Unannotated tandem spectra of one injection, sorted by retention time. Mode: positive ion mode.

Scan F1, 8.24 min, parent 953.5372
Main peaks: 226.952, 270.974, 294.934, 331.224, 334.259, 496.864, 682.855, 890.775, 953.526. Other peaks: 677.296.

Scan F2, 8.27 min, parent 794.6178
Main peaks: 184.074, 255.213. Other peaks: 162.964, 301.211, 304.880, 519.305, 609.784, 632.430, 667.671, 730.778.

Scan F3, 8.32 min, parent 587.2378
Main peaks: 527.203, 543.237, 587.230. Other peaks: 146.980, 335.143, 347.185, 483.215, 484.219, 524.844, 544.245.

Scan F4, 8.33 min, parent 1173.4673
Main peaks: 587.229, 588.231, 589.232. Other peaks: 584.700, 587.316, 587.509, 590.234, 721.116, 1059.446, 1087.726.

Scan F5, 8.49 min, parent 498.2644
Main peaks: 220.057, 266.119, 277.059, 313.148, 331.219, 341.179, 342.184, 347.145, 359.251, 361.159.

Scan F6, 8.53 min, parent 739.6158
Main peaks: 184.076, 381.297, 382.302. Other peaks: 226.955, 329.018, 357.134, 383.294, 398.905, 567.732, 624.140.

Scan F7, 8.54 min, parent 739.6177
Main peaks: 184.075, 243.946, 257.230, 270.974, 271.981, 381.296, 382.298, 382.303, 383.297, 430.926.

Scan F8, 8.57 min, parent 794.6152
Main peaks: 184.074, 185.078. Other peaks: 119.086, 228.956, 285.220, 381.295, 391.855, 576.471, 780.565, 791.555.

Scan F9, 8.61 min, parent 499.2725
Main peaks: 315.165, 321.042, 333.239, 341.179, 342.183, 345.170, 348.152, 361.159, 362.163, 499.271.

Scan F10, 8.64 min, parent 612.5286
Main peaks: 185.095, 195.174, 226.965, 239.237, 269.172, 270.971, 297.206, 298.212, 399.177, 402.776.

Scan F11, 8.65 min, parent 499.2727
Main peaks: 158.966, 224.119, 226.955, 238.116, 315.164, 333.243, 341.184, 342.187, 361.150, 499.268.

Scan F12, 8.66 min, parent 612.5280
Main peaks: 95.090, 155.085, 177.168, 195.176, 226.967, 270.975, 297.207, 411.191, 583.425, 612.519.

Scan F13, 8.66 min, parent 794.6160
Main peaks: 158.967, 184.075, 185.076, 794.627. Other peaks: 107.966, 173.102, 333.236, 605.551, 733.494, 743.491.

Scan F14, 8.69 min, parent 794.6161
Main peaks: 184.075, 185.083, 437.224, 581.308. Other peaks: 189.168, 314.879, 387.229, 593.404, 604.308, 668.767.

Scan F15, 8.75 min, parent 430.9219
Main peaks: 158.965, 162.051, 205.103, 223.095, 226.953, 297.167, 311.303, 320.896, 322.885, 402.756.

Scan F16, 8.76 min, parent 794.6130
Main peaks: 184.074, 226.960, 548.820, 792.567. Other peaks: 408.886, 409.023, 437.187, 487.856, 542.781, 592.803.

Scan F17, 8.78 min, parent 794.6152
Main peaks: 184.075, 185.078, 186.080, 242.931. Other peaks: 98.978, 363.181, 585.412, 606.482, 791.603, 792.576.

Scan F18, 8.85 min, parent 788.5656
Main peaks: 123.045, 446.954, 448.950, 653.464, 656.469, 658.463, 729.484, 730.495, 731.503, 788.556.

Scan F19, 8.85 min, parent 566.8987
Main peaks: 158.965, 226.951, 266.245, 359.267, 362.932, 390.852, 413.224, 430.915, 431.919, 537.311.

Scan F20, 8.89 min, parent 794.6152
Main peaks: 158.963, 184.074, 185.079, 216.923, 226.956, 232.087, 243.953, 453.969, 584.489, 791.563.

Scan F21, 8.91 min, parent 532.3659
Main peaks: 330.928, 345.245, 352.935, 402.760, 404.904, 421.121, 438.803, 494.162, 501.765, 532.362.

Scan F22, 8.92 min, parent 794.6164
Main peaks: 99.051, 129.999, 135.005, 158.965, 184.074, 185.076, 226.956, 331.945, 496.820, 791.478.

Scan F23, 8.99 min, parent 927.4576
Main peaks: 305.179, 377.229, 503.858, 518.965, 533.179, 557.329, 791.474, 792.478, 793.474, 923.026.

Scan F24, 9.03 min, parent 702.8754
Main peaks: 135.005, 158.965, 226.953, 329.246, 330.247, 339.182, 417.307, 498.898, 563.444, 642.490.

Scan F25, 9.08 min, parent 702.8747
Main peaks: 122.928, 226.952, 294.942, 359.205, 362.924, 363.931, 390.261, 393.314, 463.867, 700.531.

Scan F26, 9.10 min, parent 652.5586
Main peaks: 144.107, 207.176, 226.956, 240.135, 244.976, 310.199, 433.334, 484.377, 650.535, 652.550.

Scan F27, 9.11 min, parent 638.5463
Main peaks: 107.972, 151.081, 153.167, 195.186, 226.951, 267.272, 285.280, 295.181, 297.209, 313.189.

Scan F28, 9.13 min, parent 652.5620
Main peaks: 93.075, 189.165, 207.172, 208.183, 226.956, 242.946, 292.200, 309.209, 310.217, 620.431.

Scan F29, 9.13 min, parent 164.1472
Main peaks: 103.056, 108.084, 119.076, 120.069, 120.085, 134.097, 135.107, 148.111, 149.122, 164.144.

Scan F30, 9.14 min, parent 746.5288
Main peaks: 184.076, 200.951, 270.980, 336.928, 746.519. Other peaks: 185.079, 218.924, 406.150, 517.802, 743.634.

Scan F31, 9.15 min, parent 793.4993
Main peaks: 168.121, 184.074, 185.075, 359.256, 379.909, 453.375, 518.280, 521.185, 791.583, 793.491.

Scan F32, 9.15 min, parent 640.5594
Main peaks: 95.092, 195.177, 226.955, 262.251, 268.285, 295.184, 297.207, 305.269, 518.491, 638.536.

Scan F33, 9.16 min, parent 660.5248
Main peaks: 245.225, 256.277, 262.252, 500.481, 501.483, 518.496, 519.498, 603.446, 603.476, 604.454.

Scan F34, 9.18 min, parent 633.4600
Main peaks: 119.087, 131.087, 155.075, 175.148, 203.144, 213.163, 226.952, 331.228, 359.256, 385.273.

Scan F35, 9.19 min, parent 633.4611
Main peaks: 138.144, 145.101, 157.099, 161.131, 173.134, 226.953, 227.960, 257.190, 331.226, 359.257.

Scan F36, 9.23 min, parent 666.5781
Main peaks: 162.134, 241.163, 270.984, 297.203, 310.844, 381.283, 595.334, 604.453, 664.553, 666.568.

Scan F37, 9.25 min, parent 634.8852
Main peaks: 158.964, 161.130, 226.954, 227.961, 278.176, 294.947, 362.920, 465.202, 493.331, 598.914.

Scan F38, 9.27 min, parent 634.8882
Main peaks: 226.951. Other peaks: 158.967, 183.105, 255.157, 294.940, 336.920, 343.211, 399.210, 413.175, 495.978.

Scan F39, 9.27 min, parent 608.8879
Main peaks: 153.131, 158.962, 173.136, 200.953, 202.954, 226.951, 270.981, 336.932, 337.864, 466.856.

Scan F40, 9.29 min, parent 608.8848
Main peaks: 123.047, 135.002, 200.953, 201.954, 268.963, 270.983, 336.927, 397.196, 452.829, 576.371.

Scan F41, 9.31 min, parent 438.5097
Main peaks: 186.223, 200.949, 214.246, 242.282, 270.318, 295.150, 329.134, 355.421, 357.142, 436.708.

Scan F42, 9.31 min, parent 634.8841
Main peaks: 131.085, 158.966, 226.952, 229.167, 241.194, 257.230, 259.202, 285.226, 333.208, 446.313.

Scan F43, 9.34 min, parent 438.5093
Main peaks: 438.503. Other peaks: 214.258, 215.261, 284.297, 323.143, 329.257, 377.825, 423.342, 434.163, 436.293.

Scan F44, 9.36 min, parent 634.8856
Main peaks: 90.979, 135.125, 158.964, 161.133, 226.953, 227.955, 285.231, 368.304, 495.282, 516.390.

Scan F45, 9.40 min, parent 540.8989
Main peaks: 135.004, 146.980, 158.962, 197.083, 200.954, 232.918, 331.151, 336.927. Other peaks: 374.663, 405.223.

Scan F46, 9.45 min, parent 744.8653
Main peaks: 158.962, 184.075, 200.952, 226.951, 265.966, 270.980, 336.924, 404.916, 472.906, 553.291.

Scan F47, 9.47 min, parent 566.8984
Main peaks: 119.091, 158.023, 158.966, 226.952, 311.322, 497.393, 563.392. Other peaks: 362.916, 457.138, 491.878.

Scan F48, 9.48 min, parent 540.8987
Main peaks: 123.049, 135.006, 185.115, 200.952, 200.983, 226.940, 230.930, 375.083, 439.328, 539.208.

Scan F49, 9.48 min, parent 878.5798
Main peaks: 184.075, 472.899, 878.567. Other peaks: 158.968, 172.090, 185.068, 200.956, 362.934, 389.166, 720.203.

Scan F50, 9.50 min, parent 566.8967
Main peaks: 107.050, 158.967, 184.893, 185.131, 226.952, 322.867, 329.250, 362.935, 564.370. Other peaks: 243.946.

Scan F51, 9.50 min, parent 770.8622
Main peaks: 184.074, 185.085, 217.157, 226.952, 298.913, 362.927, 430.919, 563.553, 649.019. Other peaks: 423.203.

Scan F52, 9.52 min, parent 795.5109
Main peaks: 139.072, 158.962, 184.074, 226.953, 456.874, 517.272, 621.359, 737.496, 738.510, 792.594.

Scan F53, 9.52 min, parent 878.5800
Main peaks: 125.004, 158.971, 184.074, 185.076, 270.873, 404.917, 472.897, 602.880, 725.259, 878.576.

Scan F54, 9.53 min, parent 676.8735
Main peaks: 135.005, 200.952, 201.960, 218.923, 336.929, 337.092, 405.913, 430.926, 551.345, 617.470.

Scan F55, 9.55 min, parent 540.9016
Main peaks: 135.006, 174.947, 200.952, 202.993, 218.961, 270.981, 356.833, 366.910, 539.294. Other peaks: 209.081.

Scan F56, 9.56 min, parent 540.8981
Main peaks: 132.971, 174.953, 200.953, 268.859, 270.971, 299.922, 310.921, 499.246, 538.570, 539.319.

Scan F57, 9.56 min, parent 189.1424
Main peaks: 100.962, 108.905, 131.064, 134.098, 144.080, 149.122, 150.090, 159.096, 174.114, 175.133.

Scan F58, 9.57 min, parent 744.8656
Main peaks: 158.964, 184.074, 200.956, 265.971, 270.978, 336.927, 385.191, 403.892, 404.910, 564.816.

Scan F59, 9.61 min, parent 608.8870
Main peaks: 200.953, 226.956, 336.925, 436.217, 573.321, 606.854. Other peaks: 276.926, 279.133, 398.263, 446.910.

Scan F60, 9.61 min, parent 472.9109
Main peaks: 132.991, 158.965, 200.953, 226.953, 227.963, 270.978, 305.096, 336.934, 373.204, 471.347.

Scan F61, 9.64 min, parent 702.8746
Main peaks: 158.966, 226.953, 227.961, 294.935, 362.928, 404.912. Other peaks: 184.071, 281.191, 346.177, 499.245.

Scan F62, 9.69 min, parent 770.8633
Main peaks: 184.076, 226.954, 227.955, 228.960, 294.944, 316.895, 362.926, 430.920, 441.310, 768.596.

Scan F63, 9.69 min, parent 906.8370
Main peaks: 158.968, 226.952, 294.947, 362.934, 430.913, 498.902, 566.899, 638.869, 769.880, 772.505.

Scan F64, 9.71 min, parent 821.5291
Main peaks: 184.078, 198.082, 226.951, 236.134, 410.244, 420.901, 467.256, 520.293, 818.598, 819.593.

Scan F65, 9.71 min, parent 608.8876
Main peaks: 129.986, 135.002, 158.964, 200.954, 206.920, 226.950, 270.973, 327.231, 336.928, 570.795.

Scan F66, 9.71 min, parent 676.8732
Main peaks: 135.007, 158.963, 160.966, 200.953, 226.953, 265.969, 270.976, 336.927, 371.243, 404.916.

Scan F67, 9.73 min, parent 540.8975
Main peaks: 134.021, 135.004, 197.981, 200.954, 202.991, 226.952, 270.976, 278.140, 539.270, 539.319.

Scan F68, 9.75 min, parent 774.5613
Main peaks: 148.943, 158.964, 184.075, 226.952, 227.952, 294.939, 310.932, 362.927, 447.904, 713.494.

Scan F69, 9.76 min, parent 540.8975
Main peaks: 135.006, 191.031, 200.953, 215.130, 226.957, 322.864, 337.162, 340.914, 414.231, 474.815.

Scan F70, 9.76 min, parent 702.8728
Main peaks: 226.953, 294.941, 362.926. Other peaks: 227.952, 299.009, 305.246, 364.928, 430.905, 571.913, 588.807.

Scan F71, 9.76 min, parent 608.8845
Main peaks: 200.953, 226.953, 249.049, 249.146, 268.941, 270.976, 287.194, 336.929, 404.952, 572.332.

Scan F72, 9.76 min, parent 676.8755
Main peaks: 105.072, 135.002, 200.957, 226.951, 239.965, 336.929, 404.928, 485.810, 534.835, 551.280.

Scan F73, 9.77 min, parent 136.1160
Main peaks: 106.065, 118.065, 120.083, 121.091, 134.097, 136.113. Other peaks: 88.051, 105.066, 115.060, 117.073.

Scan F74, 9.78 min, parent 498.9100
Main peaks: 158.965, 159.970, 226.951, 227.951, 371.258, 411.243, 497.401. Other peaks: 298.918, 418.849, 497.210.

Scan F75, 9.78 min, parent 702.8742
Main peaks: 158.967, 226.952, 227.955, 294.936, 362.925, 430.910. Other peaks: 144.099, 200.956, 270.977, 547.846.

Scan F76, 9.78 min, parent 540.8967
Main peaks: 87.112, 135.005, 158.963, 200.954, 244.976, 270.977, 274.857, 321.135, 386.845, 515.358.

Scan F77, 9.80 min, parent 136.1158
Main peaks: 106.067, 118.065, 120.082, 121.090, 122.092, 134.098, 136.114. Other peaks: 92.058, 94.071, 122.065.

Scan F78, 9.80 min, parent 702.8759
Main peaks: 158.966, 226.952, 294.939, 362.926, 430.907. Other peaks: 270.984, 336.923, 363.962, 378.905, 565.446.

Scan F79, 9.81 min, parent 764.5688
Main peaks: 158.964, 184.075, 200.955, 226.956, 265.959, 336.937, 764.577. Other peaks: 185.076, 362.942, 540.886.

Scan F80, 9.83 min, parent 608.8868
Main peaks: 135.003, 158.968, 197.080, 200.954, 226.952, 229.984, 253.110, 270.981, 336.929, 557.831.

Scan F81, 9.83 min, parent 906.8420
Main peaks: 128.955, 158.964, 226.952, 294.936, 294.962, 362.933, 430.913, 498.901, 566.890, 637.415.

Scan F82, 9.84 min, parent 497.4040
Main peaks: 158.966, 226.953, 497.397. Other peaks: 90.977, 162.946, 165.011, 173.010, 300.890, 495.321, 495.554.

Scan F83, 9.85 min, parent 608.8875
Main peaks: 135.007, 200.954, 226.950, 270.976, 336.929. Other peaks: 265.965, 269.864, 475.408, 549.482, 606.424.

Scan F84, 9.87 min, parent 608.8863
Main peaks: 200.952, 201.953, 226.953, 227.168, 265.961, 286.947, 336.927, 340.902, 465.210, 564.842.

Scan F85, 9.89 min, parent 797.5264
Main peaks: 104.109, 156.981, 184.076, 185.081, 226.954, 430.912, 617.777, 627.295, 793.564, 794.582.

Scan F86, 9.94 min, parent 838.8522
Main peaks: 144.061, 158.966, 226.952, 294.939, 362.930, 430.918, 431.919, 498.901, 568.881, 636.828.

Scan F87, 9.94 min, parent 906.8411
Main peaks: 158.964, 226.951, 362.934, 404.916, 416.885, 430.915, 498.902, 566.890, 632.837, 736.839.

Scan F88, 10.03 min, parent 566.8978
Main peaks: 158.966, 226.952, 227.952. Other peaks: 254.994, 264.931, 298.909, 327.331, 366.901, 383.193, 435.893.

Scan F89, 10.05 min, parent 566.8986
Main peaks: 158.965, 226.953, 227.957. Other peaks: 201.955, 228.966, 237.101, 276.940, 311.168, 507.344, 565.348.

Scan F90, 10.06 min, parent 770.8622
Main peaks: 184.076, 226.953, 294.938, 362.926, 430.916, 768.588. Other peaks: 185.075, 200.950, 227.951, 768.580.

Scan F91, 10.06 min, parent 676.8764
Main peaks: 135.010, 179.144, 200.954, 244.989, 268.941, 270.977, 310.936, 336.928, 467.534, 672.953.

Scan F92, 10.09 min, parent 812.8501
Main peaks: 135.007, 200.949, 226.949, 270.964, 294.948, 336.928, 404.915, 406.947, 430.901, 753.478.

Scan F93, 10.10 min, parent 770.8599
Main peaks: 158.965, 184.075, 185.077, 226.952, 362.926, 430.911, 768.601. Other peaks: 186.079, 294.937, 498.901.

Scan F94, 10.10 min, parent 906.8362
Main peaks: 135.003, 174.934, 200.952, 226.950, 308.858, 362.931, 430.915, 498.900, 619.931, 802.249.

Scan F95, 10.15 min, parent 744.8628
Main peaks: 184.074, 200.953, 226.949, 265.965, 270.979, 282.104, 336.929, 362.930, 404.915, 417.275.

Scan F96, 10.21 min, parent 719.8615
Main peaks: 175.147, 200.949, 226.955, 243.941, 244.982, 270.979, 311.947, 315.235, 379.918, 479.854.

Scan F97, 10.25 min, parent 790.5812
Main peaks: 184.074, 243.946, 379.919, 430.908, 607.495, 723.504, 724.498, 731.500, 732.501, 788.571.

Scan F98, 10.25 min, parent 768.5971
Main peaks: 184.075, 226.953, 294.938, 362.926, 363.929, 425.979, 430.912, 768.589. Other peaks: 353.148, 434.856.

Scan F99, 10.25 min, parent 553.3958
Main peaks: 135.125, 158.967, 200.955, 226.952, 278.153, 313.181, 347.119, 403.263, 550.622, 551.633.

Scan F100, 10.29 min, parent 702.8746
Main peaks: 226.953, 227.954, 255.128, 294.941, 362.927, 430.924. Other peaks: 106.953, 226.880, 566.889, 699.445.

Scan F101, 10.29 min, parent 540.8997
Main peaks: 129.994, 135.006, 158.964, 159.978, 200.918, 200.954, 226.954, 281.008, 310.273, 336.928.

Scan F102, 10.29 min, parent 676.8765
Main peaks: 158.964, 200.952, 200.991, 226.954, 265.963, 268.945, 269.084, 270.977, 329.239, 336.928.

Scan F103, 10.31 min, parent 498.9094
Main peaks: 158.966, 159.970, 226.953, 298.925. Other peaks: 90.977, 109.085, 226.994, 252.873, 321.864, 497.384.

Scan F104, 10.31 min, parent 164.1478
Main peaks: 94.078, 120.082, 121.089, 134.098, 135.106, 136.102, 146.099, 148.116, 149.119, 152.071.

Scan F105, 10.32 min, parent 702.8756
Main peaks: 158.962, 226.953, 228.959, 294.938, 362.927. Other peaks: 216.917, 243.947, 363.944, 430.911, 490.868.

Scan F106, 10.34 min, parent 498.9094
Main peaks: 90.978, 158.965, 159.967, 162.944, 183.965, 226.954, 230.933, 297.037, 320.864, 496.320.

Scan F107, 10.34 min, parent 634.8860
Main peaks: 158.966, 226.953, 227.958, 228.957, 294.937. Other peaks: 135.005, 200.954, 366.901, 379.917, 507.259.

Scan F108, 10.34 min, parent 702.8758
Main peaks: 158.964, 226.953, 362.925. Other peaks: 161.130, 272.920, 294.859, 294.939, 364.927, 430.908, 699.966.

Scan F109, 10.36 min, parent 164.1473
Main peaks: 119.074, 120.084, 121.092, 122.095, 132.081, 134.097, 135.104, 148.113, 149.120, 164.145.

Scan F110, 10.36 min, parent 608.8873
Main peaks: 135.004, 200.953, 226.955, 270.980. Other peaks: 107.966, 179.067, 249.935, 277.185, 437.037, 605.429.

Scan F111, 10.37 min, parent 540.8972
Main peaks: 135.004, 158.966, 200.953, 204.061, 226.946, 268.937, 270.997, 311.160, 468.198, 497.392.

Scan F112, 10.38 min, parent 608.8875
Main peaks: 200.953, 226.952, 336.926. Other peaks: 158.976, 226.988, 265.962, 269.998, 404.931, 574.866, 606.378.

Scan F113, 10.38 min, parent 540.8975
Main peaks: 135.004, 199.038, 200.953, 201.014, 226.951, 227.039, 265.965, 285.086, 329.162, 362.934.

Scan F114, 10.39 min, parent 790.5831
Main peaks: 135.007, 184.073, 226.951, 294.938, 311.933, 447.906, 498.900, 687.981, 731.490, 732.513.

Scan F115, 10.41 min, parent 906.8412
Main peaks: 158.966, 200.957, 226.951, 362.926, 362.987, 430.914, 431.912, 498.905, 566.890, 634.865.

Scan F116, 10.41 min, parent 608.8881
Main peaks: 90.981, 158.966, 200.952, 201.962, 226.952, 227.954, 265.969, 270.979, 336.927, 337.921.

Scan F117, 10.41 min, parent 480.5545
Main peaks: 197.069, 258.278, 278.129, 350.963, 357.145, 371.161, 416.336, 425.251, 441.328, 478.284.

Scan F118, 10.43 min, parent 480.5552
Main peaks: 173.086, 200.963, 207.101, 240.916, 256.268, 257.269, 275.125, 279.959, 476.869, 477.765.

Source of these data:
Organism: Acropora yongei
Acquired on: maXis
Sample: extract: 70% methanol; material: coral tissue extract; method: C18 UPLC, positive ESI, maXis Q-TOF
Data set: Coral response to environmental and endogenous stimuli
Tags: coral, bleaching, growth, ontogeny
